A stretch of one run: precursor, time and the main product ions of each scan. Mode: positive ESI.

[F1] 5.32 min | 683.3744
94.943=88
95.038=89
109.100=70
121.103=69
171.120=100
243.846=72
283.167=81
291.191=81
365.158=89
374.246=80
387.224=77
395.275=72
548.367=73
680.410=75

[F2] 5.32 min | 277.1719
107.877=64
119.087=57
121.096=74
138.148=91
196.201=100
201.119=81
203.181=85
219.102=68
239.215=62
248.204=58
259.210=77
261.114=83
261.181=85
275.156=75

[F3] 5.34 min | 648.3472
137.141=40
171.117=36
247.173=43
273.212=43
294.211=34
304.292=100
334.297=34
337.104=55
361.201=34
416.229=34
439.250=52
471.248=34
604.376=35
629.373=46

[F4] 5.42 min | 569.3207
181.079=20
190.115=23
243.119=19
248.078=25
251.087=22
330.288=20
399.242=20
484.294=21
493.297=20
532.777=21
551.325=36
567.289=37
567.352=26
569.322=100

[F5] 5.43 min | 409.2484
135.046=55
139.111=68
143.111=61
159.119=68
263.015=55
277.185=73
308.144=56
321.235=55
359.251=56
373.283=60
389.228=57
400.185=69
400.742=61
407.231=100

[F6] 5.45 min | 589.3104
213.109=29
227.127=100
383.203=59
384.203=45
397.219=25
401.216=58
402.217=34
415.229=51
416.244=29
535.292=27
553.296=61
554.308=32
571.310=76
573.307=22

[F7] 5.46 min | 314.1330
148.936=26
149.058=31
150.063=32
166.083=36
204.181=27
235.789=31
239.104=35
245.075=34
251.242=30
265.282=30
267.055=34
294.283=29
296.051=29
314.132=100

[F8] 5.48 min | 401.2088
91.030=42
129.055=47
133.058=54
151.093=100
201.115=77
202.119=57
207.112=43
281.294=46
311.156=49
337.006=55
355.230=52
366.230=43
373.249=62
383.221=58

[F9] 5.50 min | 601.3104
105.074=36
125.096=29
153.093=45
227.129=37
229.161=30
365.138=39
397.221=47
413.214=98
415.223=46
581.334=58
583.168=36
583.305=100
584.310=37
598.351=30

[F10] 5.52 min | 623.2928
209.053=56
225.064=57
236.141=51
268.264=51
287.069=52
291.160=56
365.123=57
393.220=58
397.216=49
413.222=52
583.178=53
620.330=83
621.298=100
621.357=92

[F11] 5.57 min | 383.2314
197.110=26
205.121=28
246.935=18
268.889=28
279.251=19
291.234=18
331.221=32
348.156=19
358.165=26
363.197=20
363.227=19
367.098=25
381.256=100
383.237=53

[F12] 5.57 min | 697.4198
105.067=28
123.080=28
261.184=27
309.133=28
408.203=30
417.260=27
446.302=28
491.315=46
509.329=45
509.375=32
510.311=28
679.438=31
695.386=41
697.421=100

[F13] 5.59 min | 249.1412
135.054=100
200.955=28
204.073=36
205.121=35
226.128=52
229.062=32
247.129=49

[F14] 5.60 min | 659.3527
92.057=46
107.086=44
227.125=44
265.094=42
318.300=81
437.184=54
471.262=100
472.272=47
473.258=66
503.351=43
623.340=77
641.358=83
642.348=50
655.341=46

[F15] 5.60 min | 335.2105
107.965=75
165.127=90
165.212=81
193.138=68
194.054=67
201.101=56
216.113=82
222.112=60
238.151=100
301.182=63
320.241=56
323.232=58
326.141=72
333.158=86

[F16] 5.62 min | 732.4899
107.088=8
203.178=7
252.264=8
264.265=8
270.275=9
282.278=10
283.284=7
300.291=9
318.299=100
319.301=35
325.174=6
437.196=16
491.230=7
729.414=7

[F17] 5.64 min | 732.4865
107.082=21
119.085=25
125.059=22
203.071=22
265.104=19
282.277=21
318.302=100
348.171=22
437.191=45
438.193=25
598.377=19
613.254=19
707.758=23
729.457=32

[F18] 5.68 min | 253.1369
93.066=31
117.069=35
119.083=37
133.159=24
141.085=35
155.031=28
156.997=29
167.110=30
193.991=36
203.908=34
219.214=16
251.135=40
253.140=100

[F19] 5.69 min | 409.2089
138.979=29
164.078=41
171.065=31
192.099=43
237.151=49
247.092=30
265.104=33
287.113=67
361.220=57
372.941=34
373.264=43
393.255=57
407.196=30
407.239=100

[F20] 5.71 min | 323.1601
127.075=48
129.066=34
151.076=34
176.055=34
176.081=36
188.932=38
265.253=45
281.161=38
283.157=38
285.282=34
287.163=34
317.150=41
321.113=100
321.204=82

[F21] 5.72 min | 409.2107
123.080=59
179.081=56
209.071=48
225.040=46
227.141=46
241.063=90
255.017=44
321.135=57
338.158=52
366.160=46
385.237=51
388.200=51
392.250=49
407.241=100

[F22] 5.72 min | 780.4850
119.066=16
131.089=14
303.117=21
331.160=14
339.015=13
365.132=13
435.250=14
437.187=100
438.194=22
456.238=19
463.297=14
647.381=14
757.361=13
778.456=13

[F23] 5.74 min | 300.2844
95.089=12
141.127=15
160.115=14
163.149=10
196.937=12
257.064=11
257.246=11
258.252=15
282.136=11
282.169=11
282.277=100
283.096=10
283.280=27
289.068=11

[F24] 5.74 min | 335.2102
105.075=37
153.025=34
167.105=49
170.145=41
172.037=31
179.062=34
232.141=36
255.089=31
275.301=33
279.148=30
304.128=41
331.018=37
333.155=35
333.206=100

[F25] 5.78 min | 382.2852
215.134=79
221.078=94
233.113=92
264.155=79
284.253=79
293.209=79
318.238=83
318.274=91
328.175=92
343.134=85
347.187=83
364.035=100
372.880=79
376.188=94

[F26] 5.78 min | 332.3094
153.025=35
163.149=34
195.179=45
205.155=34
221.161=38
239.092=41
245.156=34
260.917=39
261.255=37
263.163=46
296.299=88
297.296=39
314.302=100
315.320=40

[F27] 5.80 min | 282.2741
101.057=47
105.067=44
111.124=48
139.139=57
141.090=65
180.945=48
195.174=49
228.869=52
248.750=55
250.054=54
252.269=72
253.267=74
264.268=100
265.268=49

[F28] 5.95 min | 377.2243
231.157=25
233.073=25
255.228=80
263.073=26
337.134=27
340.313=25
343.224=25
345.207=25
356.183=31
357.224=34
367.698=30
374.322=64
375.336=100
377.227=35

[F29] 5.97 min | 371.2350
128.150=68
145.903=93
171.107=77
192.016=88
199.142=70
215.120=100
224.939=63
227.060=89
227.129=63
239.058=72
294.802=77
311.135=77
316.119=63
327.660=74

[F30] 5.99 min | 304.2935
102.068=87
117.052=83
134.031=85
211.021=81
223.032=100
235.035=74
255.290=91
259.053=83
263.241=70
284.293=83
284.327=92
285.291=70
302.165=74
302.320=91

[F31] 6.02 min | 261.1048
117.069=28
153.020=23
169.792=12
178.809=32
220.924=36
226.841=10
230.117=45
259.027=33
259.112=12
259.248=31
259.284=100

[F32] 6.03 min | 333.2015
87.909=26
139.078=33
141.090=21
149.072=28
170.101=22
191.055=23
203.110=23
256.117=22
269.219=31
291.079=34
310.156=25
315.194=39
331.191=27
333.202=100

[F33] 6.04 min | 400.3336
110.975=23
119.083=20
137.130=20
149.128=26
246.179=21
281.248=100
296.887=21
301.082=26
311.145=28
329.196=22
344.172=24
363.132=26
369.333=22
381.251=23

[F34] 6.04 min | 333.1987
210.134=8
233.235=33
248.900=41
291.143=45
292.132=42
294.836=45
299.165=36
315.195=56
331.156=47
331.187=26
331.218=48
331.297=45
333.202=100

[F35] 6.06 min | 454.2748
95.081=18
133.104=20
147.083=20
180.092=15
189.120=16
230.163=17
241.146=17
255.230=45
256.231=25
288.179=17
393.279=18
399.294=16
444.953=15
454.282=100

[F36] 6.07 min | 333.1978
123.113=21
142.011=19
155.078=25
164.047=18
235.105=21
252.157=19
267.149=20
271.204=35
285.230=17
293.170=23
295.202=22
312.991=25
316.246=23
333.202=100

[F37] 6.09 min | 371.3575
116.975=12
132.103=10
164.936=12
217.142=13
227.198=11
275.146=11
282.279=100
283.282=33
285.923=11
291.103=10
297.100=10
330.161=12
336.309=13
369.255=13

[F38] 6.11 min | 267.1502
138.141=67
139.108=84
191.184=80
205.198=56
209.114=95
211.880=93
215.868=67
221.854=55
222.198=51
229.014=93
250.186=65
254.140=100
265.143=69

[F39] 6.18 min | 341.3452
105.034=57
161.815=56
163.070=53
163.113=51
165.122=53
209.082=50
230.737=50
231.109=73
265.166=69
269.219=56
303.269=49
332.690=70
339.114=100
339.214=88

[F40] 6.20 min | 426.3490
95.089=64
108.098=61
123.082=55
179.113=60
307.266=77
308.265=62
357.139=100
358.156=70
380.268=56
401.261=56
405.169=54
408.176=56
409.798=59
424.378=59

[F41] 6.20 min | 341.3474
76.917=16
107.086=18
142.940=14
163.076=21
185.113=17
215.158=15
217.057=20
217.203=16
296.296=19
306.860=19
310.767=17
325.225=14
339.218=35
341.352=100

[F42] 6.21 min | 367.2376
167.023=10
193.080=11
226.763=8
249.152=8
276.154=8
281.341=9
297.206=8
303.723=13
305.286=8
314.942=12
343.185=9
347.244=7
365.137=100
365.264=27

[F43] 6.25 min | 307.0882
105.032=14
120.158=16
149.108=16
163.075=49
163.207=15
169.074=17
185.075=15
249.186=14
253.160=15
259.146=15
263.202=18
291.199=24
305.177=43
307.092=100

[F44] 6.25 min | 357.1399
137.998=19
160.100=21
163.077=25
220.005=22
294.061=24
296.282=38
313.176=33
314.183=28
315.928=21
331.194=21
333.195=21
339.246=21
355.153=100
355.374=21

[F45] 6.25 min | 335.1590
119.085=88
173.851=53
213.093=70
229.797=65
248.037=98
253.218=49
254.210=81
261.712=61
271.149=35
287.197=61
295.181=77
295.222=100
315.167=56
333.207=89

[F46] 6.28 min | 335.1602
126.119=63
149.856=40
151.929=18
178.815=48
191.879=41
221.158=44
253.220=100
265.175=38
275.130=33
289.207=51
303.307=38
333.170=53
333.213=30
333.337=50

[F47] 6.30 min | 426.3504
111.988=12
121.063=14
165.166=15
178.126=12
233.159=17
285.029=15
309.267=12
315.203=12
345.688=12
357.158=14
375.220=12
396.780=18
424.285=19
426.355=100

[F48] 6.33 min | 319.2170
135.089=58
194.099=58
260.189=55
262.225=66
275.196=59
299.014=49
301.206=58
301.225=61
302.223=49
303.165=60
306.316=61
313.929=50
317.211=100
317.314=64

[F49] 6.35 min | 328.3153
117.060=20
123.113=9
124.122=8
213.058=9
240.248=9
248.135=9
263.212=9
285.273=8
293.219=9
309.996=9
310.311=100
311.315=23
312.320=20
328.315=8

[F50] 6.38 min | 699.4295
328.229=21
357.146=65
360.348=25
365.138=39
371.233=21
383.251=22
405.138=21
415.232=20
512.345=23
528.211=24
616.483=22
644.013=24
696.418=19
699.436=100

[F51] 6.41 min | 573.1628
107.090=83
293.222=89
313.266=88
321.321=100
351.138=70
374.299=73
404.252=77
415.238=80
431.213=71
452.213=70
530.303=80
536.855=74
570.800=73
571.656=91

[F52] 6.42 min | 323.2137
100.981=69
124.966=89
206.111=73
216.122=78
216.796=89
227.168=84
249.192=100
259.232=84
264.129=75
275.202=82
281.882=69
289.268=80
290.241=89
321.244=76

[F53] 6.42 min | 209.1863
105.035=38
149.062=36
209.189=100

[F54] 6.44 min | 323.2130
120.003=54
145.106=38
190.887=43
192.107=64
196.008=41
209.183=46
221.193=57
261.223=37
266.054=41
285.268=100
305.268=52
308.269=48
321.141=48
321.235=56

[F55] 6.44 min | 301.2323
96.089=38
109.101=36
111.077=36
121.099=64
135.118=30
151.152=30
191.180=100
209.189=64
210.195=33
210.201=43
211.208=39
221.193=31
283.228=30
284.237=35

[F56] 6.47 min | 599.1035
109.062=47
168.092=43
311.214=77
323.207=45
365.133=100
365.727=56
439.095=42
439.229=56
445.264=53
459.718=45
469.266=42
580.144=62
581.390=43
597.404=58

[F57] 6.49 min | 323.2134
76.978=32
107.086=28
118.121=32
133.103=34
155.065=26
165.084=22
165.140=24
174.929=29
181.122=27
194.990=24
203.074=28
277.220=19
285.271=20
321.241=100

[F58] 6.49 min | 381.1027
178.996=75
208.024=77
209.082=82
212.153=82
244.959=95
269.046=73
274.875=84
297.268=80
298.246=71
311.230=100
365.271=71
379.147=79
379.243=71
379.271=71

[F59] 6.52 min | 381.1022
205.163=37
215.140=43
233.046=45
263.192=40
283.079=64
283.160=63
301.970=48
310.307=43
334.231=31
361.208=63
363.212=70
379.205=100
379.233=46
379.297=30

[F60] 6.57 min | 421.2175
114.061=8
134.103=8
166.078=9
222.917=11
289.787=10
299.299=8
311.388=8
319.191=8
341.266=100
342.273=14
343.269=8
344.213=8
363.121=8
385.280=8

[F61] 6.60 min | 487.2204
158.878=46
222.976=71
240.991=78
277.009=81
365.147=96
401.169=71
402.170=59
406.201=51
418.034=45
419.177=78
424.183=67
442.191=100
443.200=45
484.299=45

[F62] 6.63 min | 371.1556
109.102=55
149.909=58
171.130=51
206.060=49
263.170=48
301.697=55
319.301=55
329.201=48
329.977=51
351.160=48
368.339=53
369.170=65
369.265=100
369.382=70

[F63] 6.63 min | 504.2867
95.081=51
115.920=51
123.089=67
222.970=57
231.121=75
233.077=56
283.266=100
371.156=52
377.657=69
409.971=68
501.379=60
501.391=51
502.200=64
502.412=70

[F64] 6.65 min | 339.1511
100.077=16
142.938=13
164.091=12
168.999=14
211.000=21
248.131=13
296.164=15
301.165=18
305.286=12
306.163=13
319.223=13
337.102=72
337.230=18
339.156=100

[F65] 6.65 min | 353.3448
133.842=24
135.874=27
141.094=23
151.150=24
162.128=23
181.164=27
197.167=43
217.189=28
245.078=27
275.189=23
309.325=100
324.325=23
331.196=27
351.203=24

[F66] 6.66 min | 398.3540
121.063=40
183.937=34
204.910=32
255.232=32
283.257=43
308.689=32
309.282=55
310.284=44
310.309=100
325.254=44
362.279=34
395.278=40
396.264=38
396.344=36

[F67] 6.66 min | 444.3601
245.146=26
257.157=27
275.182=27
276.998=26
284.258=41
298.013=31
299.258=28
305.042=26
314.952=27
323.995=33
363.305=100
389.310=27
419.174=26
432.704=31

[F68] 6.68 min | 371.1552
177.062=74
208.898=78
227.057=58
277.213=62
294.799=69
301.137=95
301.159=85
325.243=75
347.210=80
354.330=63
355.282=78
365.914=74
369.174=78
369.391=100

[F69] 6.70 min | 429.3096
93.076=23
95.085=20
99.042=28
114.966=18
123.080=17
309.278=100
310.279=53
311.282=18
319.216=24
324.344=20
368.244=19
409.250=18
412.295=19
427.305=29

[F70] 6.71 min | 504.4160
95.091=11
174.022=8
174.140=9
268.198=9
311.267=11
311.294=13
313.271=9
324.330=9
385.053=8
407.344=8
424.361=9
426.405=8
460.170=10
504.423=100

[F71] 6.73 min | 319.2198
83.895=14
119.087=15
137.132=15
157.991=10
215.044=8
236.189=19
263.157=9
263.240=11
298.267=12
301.178=15
301.211=10
317.205=13
317.293=8
319.222=100

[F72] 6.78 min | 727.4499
128.960=92
210.105=78
243.123=75
303.154=100
384.198=75
419.194=73
455.290=77
498.389=88
641.341=70
686.142=73
711.459=77
723.462=81
725.393=100
725.411=81

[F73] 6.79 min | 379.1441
119.083=6
124.075=9
139.017=7
149.992=7
216.116=6
241.189=8
274.694=7
299.079=7
314.804=7
334.180=7
336.385=8
357.190=7
377.258=6
379.150=100

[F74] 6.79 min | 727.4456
111.040=50
171.140=53
185.189=51
224.897=55
287.151=52
311.121=50
375.205=47
522.217=48
592.665=63
643.350=49
663.339=100
723.513=62
724.415=49
725.342=48

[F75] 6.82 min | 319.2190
150.063=7
154.998=13
195.099=12
215.131=10
225.213=9
265.243=7
278.215=8
293.822=10
299.240=7
306.880=10
317.171=7
319.224=100

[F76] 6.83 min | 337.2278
135.079=41
144.010=63
189.003=69
215.143=50
243.212=49
270.311=54
277.160=72
279.235=57
291.197=77
301.375=62
316.243=77
320.326=59
329.409=97
335.219=100

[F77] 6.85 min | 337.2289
78.913=9
118.002=10
121.096=13
200.000=11
241.270=13
284.179=14
289.153=12
294.990=12
309.750=13
323.372=15
331.856=7
335.220=12
335.269=14
337.233=100

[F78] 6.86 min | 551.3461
183.098=63
199.097=100
232.130=65
254.150=68
316.229=67
325.243=67
393.180=59
396.197=59
417.216=60
417.765=63
465.243=96
466.267=89
467.262=67
525.260=74

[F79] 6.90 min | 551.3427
82.917=75
109.100=100
133.083=71
136.901=88
227.060=68
255.102=76
271.159=76
278.056=71
393.243=70
397.196=71
398.260=75
413.209=83
502.883=97
535.367=88

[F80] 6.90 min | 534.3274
252.094=20
279.714=20
341.287=18
350.258=20
409.709=20
444.249=19
468.310=21
468.802=22
490.300=18
492.312=25
515.386=19
531.387=100
532.329=34
532.385=40

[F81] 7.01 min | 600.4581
133.087=20
177.107=20
258.258=24
271.176=15
301.262=37
301.284=21
406.926=13
415.253=18
416.255=15
583.274=13
583.438=100
584.445=16
585.454=26
597.388=13

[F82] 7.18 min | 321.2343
95.050=89
133.083=89
133.102=98
148.082=100
190.126=73
209.110=82
209.154=84
263.198=89
269.141=64
275.199=87
284.276=60
305.125=62
319.144=84
319.212=60

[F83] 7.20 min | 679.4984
125.095=7
241.749=7
293.176=7
335.415=7
337.109=9
349.097=7
351.250=100
352.256=25
359.179=8
425.218=8
472.912=7
658.441=7
677.397=10
677.485=16

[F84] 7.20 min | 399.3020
100.984=3
114.095=3
145.060=3
166.835=4
185.075=3
213.074=3
231.175=3
251.289=3
312.296=5
324.396=3
351.406=3
360.784=3
397.302=3
399.307=100

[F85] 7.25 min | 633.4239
84.076=17
209.998=15
233.113=18
265.094=26
295.212=16
309.123=15
321.230=20
333.238=15
340.284=14
390.446=17
455.367=15
515.376=15
631.372=25
633.428=100

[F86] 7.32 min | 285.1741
77.985=85
80.057=66
83.886=57
106.936=9
135.116=79
208.134=96
227.135=49
235.132=100
257.211=64
283.117=87

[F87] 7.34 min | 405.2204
171.140=15
251.172=14
276.177=13
279.169=20
283.254=15
295.157=11
309.241=17
325.270=100
326.280=22
378.245=16
380.295=17
387.281=13
402.318=13
403.279=47

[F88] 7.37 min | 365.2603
94.123=100
130.952=77
140.000=64
174.989=64
184.994=71
200.027=71
206.183=74
233.761=77
237.181=68
281.094=62
326.159=72
331.196=68
339.166=65
363.247=65

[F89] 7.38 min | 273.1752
109.101=24
110.103=31
125.093=22
140.112=33
149.142=31
210.194=23
229.217=46
230.220=100
231.060=23
231.222=46
248.232=46
256.286=24
271.211=30
271.248=26

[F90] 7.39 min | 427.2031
142.935=11
288.713=6
297.236=6
311.300=9
324.324=9
359.225=7
385.174=7
386.151=7
395.298=8
411.366=7
422.321=7
425.204=8
425.288=7
427.209=100

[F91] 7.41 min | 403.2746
111.044=8
209.779=8
229.212=9
281.201=10
302.001=8
316.175=10
325.268=12
326.265=9
371.295=13
380.295=8
400.314=10
401.216=13
401.310=11
403.280=100

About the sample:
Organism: Homo sapiens
Mass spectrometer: maXis
Study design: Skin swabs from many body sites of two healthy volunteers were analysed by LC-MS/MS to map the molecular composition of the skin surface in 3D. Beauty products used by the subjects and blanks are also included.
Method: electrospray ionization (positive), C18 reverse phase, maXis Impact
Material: skin swab
Extract: ethanol-water (1:1)
Clinical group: healthy
Project: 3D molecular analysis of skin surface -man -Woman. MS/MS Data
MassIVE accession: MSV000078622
